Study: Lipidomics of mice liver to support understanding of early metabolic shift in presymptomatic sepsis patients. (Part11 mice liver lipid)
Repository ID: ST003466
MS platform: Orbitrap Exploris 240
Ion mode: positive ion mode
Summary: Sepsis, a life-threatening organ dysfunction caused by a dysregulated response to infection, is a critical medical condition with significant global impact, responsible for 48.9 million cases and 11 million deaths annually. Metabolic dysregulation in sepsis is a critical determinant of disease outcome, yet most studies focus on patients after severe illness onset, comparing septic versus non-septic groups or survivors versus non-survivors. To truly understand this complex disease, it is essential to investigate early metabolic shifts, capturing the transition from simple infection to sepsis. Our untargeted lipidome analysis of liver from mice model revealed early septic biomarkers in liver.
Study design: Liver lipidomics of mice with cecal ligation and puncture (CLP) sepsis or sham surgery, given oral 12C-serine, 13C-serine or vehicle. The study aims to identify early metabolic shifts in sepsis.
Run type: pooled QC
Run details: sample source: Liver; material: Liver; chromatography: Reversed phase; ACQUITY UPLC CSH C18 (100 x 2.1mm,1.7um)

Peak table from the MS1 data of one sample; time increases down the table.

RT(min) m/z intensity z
9.70 814.535 3.6e6 -
9.70 1161.236 1.2e6 -
9.70 202.653 1.2e6 -
9.70 830.503 9.6e5 1
9.70 1163.232 9.5e5 1
9.70 821.049 9.5e5 2
9.70 203.081 8.1e5 -
9.70 1227.387 6.3e5 -
9.70 1237.881 5.5e5 -
9.70 876.503 5.4e5 -
9.70 1261.876 5.3e5 -
9.70 1277.840 4.9e5 -
9.70 794.512 4.6e5 -
9.71 900.571 1.4e6 -
9.71 894.556 1.4e6 -
9.71 833.087 1.3e6 -
9.71 865.640 9.1e5 1
9.71 929.266 7.0e5 -
9.73 808.583 3.0e6 1
9.73 824.555 9.9e5 1
9.73 816.541 7.6e5 -
9.73 1226.367 6.2e5 -
9.73 1031.172 5.9e5 -
9.73 704.211 4.8e5 -
9.74 1109.168 8.4e5 -
9.74 883.688 7.0e5 -
9.74 917.556 6.6e5 -
9.74 299.062 4.1e5 -
9.74 555.176 3.5e5 -
9.75 966.561 7.8e5 1
9.75 651.532 3.3e5 -
9.76 877.159 2.3e6 1
9.77 858.597 1.1e6 1
9.77 901.185 8.3e5 -
9.77 881.160 6.5e5 -
9.77 918.561 3.2e5 -
9.77 785.590 3.1e5 -
9.77 732.551 3.0e5 -
9.77 526.432 2.9e5 -
9.78 920.202 3.0e6 -
